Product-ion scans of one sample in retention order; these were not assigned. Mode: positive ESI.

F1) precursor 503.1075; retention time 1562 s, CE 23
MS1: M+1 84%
top at m/z 299.0620, 415.0366.
high at m/z 149.0450, 167.0551, 503.1101.
mid at m/z 166.8696, 281.0487, 359.0257, 185.8132, 164.1129, 213.1770, 404.4163, 391.4739, 140.1657.

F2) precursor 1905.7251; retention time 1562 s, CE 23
top at m/z 1372.8619, 1648.9678, 1829.4185, 390.4511, 635.8768, 175.1044, 157.3768, 376.4844.
high at m/z 241.7872, 155.6698, 251.9232, 242.5500, 261.5579.

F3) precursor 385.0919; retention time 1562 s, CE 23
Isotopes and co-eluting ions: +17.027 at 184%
top at m/z 385.0911.
mid at m/z 93.9196.
low at m/z 227.8481, 68.0691, 378.0284, 64.9923.

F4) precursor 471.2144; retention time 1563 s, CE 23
top at m/z 471.2150.
mid at m/z 67.8808, 57.0672, 448.9920, 186.9410, 87.9973, 92.9979, 103.1243, 437.7310, 229.2524, 104.8796.

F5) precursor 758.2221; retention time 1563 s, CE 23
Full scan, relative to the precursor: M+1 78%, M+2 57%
top at m/z 299.0616.
high at m/z 503.1069, 429.0888, 415.0367, 359.0284, 355.0706.
mid at m/z 239.0950, 281.0506, 149.0451, 167.0555, 341.0186, 221.0847, 225.0434.
low at m/z 758.2223.

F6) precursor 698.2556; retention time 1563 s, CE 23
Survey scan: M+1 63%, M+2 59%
top at m/z 295.1033.
high at m/z 369.1209, 221.0848, 366.1868, 450.2536, 623.2495, 324.2947, 239.0949.

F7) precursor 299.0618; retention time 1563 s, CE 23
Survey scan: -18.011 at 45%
top at m/z 299.0617, 79.1322, 94.4406.
high at m/z 114.5365, 244.5743, 166.4477, 286.4281, 57.4713.

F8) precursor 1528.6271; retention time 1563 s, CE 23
top at m/z 600.5238, 258.6831, 996.0527, 313.6645, 267.5163, 190.4590, 196.7836.

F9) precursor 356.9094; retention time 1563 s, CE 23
top at m/z 287.0072.
high at m/z 145.1528, 155.0930, 96.9378.

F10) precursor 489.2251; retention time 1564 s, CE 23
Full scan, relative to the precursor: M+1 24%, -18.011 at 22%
top at m/z 489.2248.
low at m/z 66.3887, 65.6385, 80.8650, 73.0518, 59.1205, 173.5114, 84.8131, 84.5959, 178.1953, 66.8356, 67.8484.

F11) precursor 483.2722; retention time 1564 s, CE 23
top at m/z 265.0556, 72.0778, 266.0147, 76.9926, 182.0838, 147.9116.

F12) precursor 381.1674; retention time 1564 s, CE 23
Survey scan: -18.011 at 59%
top at m/z 381.1670.
low at m/z 208.0505, 226.8118, 113.8797.

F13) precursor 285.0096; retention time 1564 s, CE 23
top at m/z 56.9813, 66.9765.

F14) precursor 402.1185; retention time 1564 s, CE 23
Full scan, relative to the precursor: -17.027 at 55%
top at m/z 204.0264, 202.8430, 61.9249, 269.7074.

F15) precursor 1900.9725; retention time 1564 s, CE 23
top at m/z 281.4786, 270.8322, 432.1241, 163.8319, 328.9984.

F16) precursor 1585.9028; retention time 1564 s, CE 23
top at m/z 854.5414, 496.7975.
high at m/z 315.4193, 198.9392.

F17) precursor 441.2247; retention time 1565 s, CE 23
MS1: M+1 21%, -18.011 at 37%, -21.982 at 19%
top at m/z 441.2245.
low at m/z 202.0887, 330.8136, 89.8728, 57.9126.

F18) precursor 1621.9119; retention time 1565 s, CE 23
top at m/z 1202.5837, 874.7916, 947.4600, 170.9950, 474.7972, 214.0577, 936.8859, 313.0411, 219.0746, 336.6081, 270.7716.
high at m/z 195.6270, 584.1735.

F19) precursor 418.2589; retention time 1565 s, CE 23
top at m/z 202.0657, 350.8932.
high at m/z 118.0630, 70.0060, 130.9220, 297.1791, 108.9511.

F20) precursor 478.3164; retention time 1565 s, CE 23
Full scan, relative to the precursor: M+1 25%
top at m/z 107.2196, 131.2835, 59.4560, 159.6374, 61.5290, 126.1466, 82.3531, 54.3697, 89.3340, 59.5671, 65.4439.
high at m/z 63.3631.

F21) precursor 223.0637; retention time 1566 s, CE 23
top at m/z 223.0639.
mid at m/z 136.1555, 192.0070, 173.2149, 83.9425, 190.1310.

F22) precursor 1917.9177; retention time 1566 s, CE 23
top at m/z 1384.4615, 671.9509, 1333.1635, 312.8831, 224.9581, 184.5353, 1637.3765, 565.9061.

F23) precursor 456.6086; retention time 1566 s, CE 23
top at m/z 370.7328, 258.7306, 393.9955, 90.8890, 170.0634, 212.8471, 79.1048.

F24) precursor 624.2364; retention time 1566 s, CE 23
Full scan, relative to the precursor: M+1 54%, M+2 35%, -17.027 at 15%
top at m/z 231.0162, 288.5812, 336.2272, 83.7769.

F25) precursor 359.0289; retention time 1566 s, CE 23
top at m/z 276.1875, 228.9418, 270.2833, 58.8882, 315.0996, 261.7303.

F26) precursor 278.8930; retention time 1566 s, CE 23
top at m/z 106.2407, 88.1501, 116.2369, 115.7852, 87.8472, 50.6661, 66.4262.
high at m/z 83.9425.

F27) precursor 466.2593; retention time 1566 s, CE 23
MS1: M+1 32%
top at m/z 288.4435, 296.2405, 193.3930, 179.2946, 315.0089, 92.7940, 61.8340, 450.2099, 53.1218, 70.8712.

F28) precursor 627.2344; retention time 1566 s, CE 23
top at m/z 275.1683, 375.7533, 288.0362, 67.0348.

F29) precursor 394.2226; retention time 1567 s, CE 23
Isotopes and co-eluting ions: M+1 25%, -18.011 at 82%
top at m/z 234.8949, 119.9426, 238.0336, 354.4005, 164.0867, 76.9192.

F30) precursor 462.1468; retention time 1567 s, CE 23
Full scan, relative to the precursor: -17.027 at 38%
top at m/z 299.3569, 157.5373, 71.9566, 78.5052, 336.3636, 61.7988, 63.5698.

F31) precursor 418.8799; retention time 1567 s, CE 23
top at m/z 203.0856.
mid at m/z 354.4060, 131.0802, 140.1565.

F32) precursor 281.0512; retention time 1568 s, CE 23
top at m/z 281.0512.
mid at m/z 255.9805, 131.1705, 214.1352.

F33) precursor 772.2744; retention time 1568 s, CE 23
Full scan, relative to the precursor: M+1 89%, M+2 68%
top at m/z 137.5673, 240.3265, 88.2794, 440.5389, 470.2006, 128.8349, 83.5376, 81.1820.

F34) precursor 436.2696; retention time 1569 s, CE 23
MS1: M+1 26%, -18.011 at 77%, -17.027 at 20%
top at m/z 396.0578, 155.0678, 58.0788, 202.0957, 84.0704, 130.1688.
high at m/z 427.0780, 209.1759.

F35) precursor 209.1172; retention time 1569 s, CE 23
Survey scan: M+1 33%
top at m/z 209.1172, 135.0803.
low at m/z 196.0942, 52.9903, 78.0205.

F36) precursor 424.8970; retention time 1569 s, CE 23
top at m/z 100.0172, 133.0667, 383.9345, 122.8658, 264.9997, 254.2625, 87.9695, 135.0886.

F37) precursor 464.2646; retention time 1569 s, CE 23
top at m/z 68.9161, 74.8763, 227.9646, 61.9273.

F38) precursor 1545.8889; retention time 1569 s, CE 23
top at m/z 1345.8557, 1012.2529, 158.6614, 671.3485, 420.8528, 581.6893, 1105.1042, 518.8528, 724.2807, 515.3807, 472.5874, 173.3880.

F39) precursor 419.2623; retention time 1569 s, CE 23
top at m/z 234.8707, 76.9753, 164.0031, 60.0414, 141.0393.

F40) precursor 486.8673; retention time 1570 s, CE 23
top at m/z 285.6794, 355.4502, 324.3035, 237.6107, 429.5845, 305.7501, 259.2920, 55.4720.

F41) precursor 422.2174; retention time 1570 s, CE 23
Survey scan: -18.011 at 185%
top at m/z 131.8652, 190.8950, 127.0074, 115.8935, 322.8530.
high at m/z 256.7835.

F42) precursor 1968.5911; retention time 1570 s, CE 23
top at m/z 318.1852, 648.4727, 694.4026, 318.2082, 932.7736, 335.2656, 582.3900, 261.5092, 274.9245, 395.2617, 301.9875.

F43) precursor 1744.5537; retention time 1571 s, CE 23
top at m/z 1133.7485, 624.7000, 329.8715, 234.1181, 305.2976, 289.6415, 252.5795, 259.6688.

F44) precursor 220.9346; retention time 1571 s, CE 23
top at m/z 90.9766.
mid at m/z 73.0422, 118.1543, 75.9055, 148.0868.

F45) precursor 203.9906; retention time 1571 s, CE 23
top at m/z 203.9907.
mid at m/z 88.9782.

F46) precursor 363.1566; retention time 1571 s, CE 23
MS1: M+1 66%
top at m/z 363.1566.
high at m/z 233.0544.
mid at m/z 334.7101, 220.7423.

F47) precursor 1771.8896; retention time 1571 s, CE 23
top at m/z 1151.7476, 1216.0117, 327.7129, 649.1274, 938.0941, 1006.9408, 218.9992, 223.7139, 378.7528, 231.0937.

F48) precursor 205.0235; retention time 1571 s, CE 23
top at m/z 205.0233.
mid at m/z 88.9782, 47.0585, 80.9992, 86.0968.

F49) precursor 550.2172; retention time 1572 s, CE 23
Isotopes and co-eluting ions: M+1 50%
top at m/z 88.9780, 94.0027, 282.9473, 168.0251.

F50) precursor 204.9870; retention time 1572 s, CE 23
top at m/z 204.9870.
mid at m/z 88.9781, 167.8338, 53.0269, 84.9596, 120.1481, 57.9893, 65.0667.

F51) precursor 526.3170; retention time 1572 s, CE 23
top at m/z 153.1268, 139.2277, 56.2014, 300.9724, 213.0650, 141.7904, 109.2056, 311.4617.

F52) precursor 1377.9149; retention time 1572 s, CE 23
top at m/z 653.1422, 1211.4904, 191.6113, 160.6042, 575.7545.

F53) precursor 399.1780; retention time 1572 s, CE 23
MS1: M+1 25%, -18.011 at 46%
top at m/z 399.1780.
low at m/z 202.0656, 261.3071, 346.7090, 79.0009, 93.0125, 237.8897, 123.8808.

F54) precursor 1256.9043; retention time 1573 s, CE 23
top at m/z 629.4089, 1205.1044, 581.4348, 192.9785, 348.4268, 310.3227, 240.1409.

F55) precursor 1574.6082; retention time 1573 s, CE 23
top at m/z 1177.2018, 314.7599, 416.9931, 334.2104, 1520.6555, 304.4009, 191.3984, 583.8676, 363.3740, 152.1406, 1511.3639, 402.1929, 392.3402, 173.1335.

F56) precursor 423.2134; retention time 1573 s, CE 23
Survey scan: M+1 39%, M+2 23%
top at m/z 423.2143.
low at m/z 86.9217, 362.3581, 67.0010, 399.7101.

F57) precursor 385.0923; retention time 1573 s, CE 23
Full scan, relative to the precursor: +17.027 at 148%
top at m/z 385.0918.
low at m/z 193.8437, 189.0229, 96.9047.

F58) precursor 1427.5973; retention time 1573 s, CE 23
top at m/z 871.5115, 395.0665, 522.2372, 624.2391, 768.1766, 204.0117, 271.0341, 278.2714.

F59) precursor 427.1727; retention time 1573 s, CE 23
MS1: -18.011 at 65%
top at m/z 427.1742.
mid at m/z 72.9696, 87.9107, 150.8658, 218.0062, 378.8073.

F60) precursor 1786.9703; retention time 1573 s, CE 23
top at m/z 591.1245, 505.3512, 541.6534, 724.4887, 320.8635, 1008.2306, 165.1883, 565.7122.

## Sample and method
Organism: Homo sapiens
Mass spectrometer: Thermo Orbitrap Exploris 240
Study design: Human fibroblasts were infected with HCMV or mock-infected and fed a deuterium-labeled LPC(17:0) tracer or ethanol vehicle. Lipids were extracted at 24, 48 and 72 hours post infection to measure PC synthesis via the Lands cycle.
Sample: strain: HFF-hTERT fibroblasts; treatment: HCMV infection (TB40/E-GFP); time: 48 hours post infection; material: cultured fibroblast cells
Title: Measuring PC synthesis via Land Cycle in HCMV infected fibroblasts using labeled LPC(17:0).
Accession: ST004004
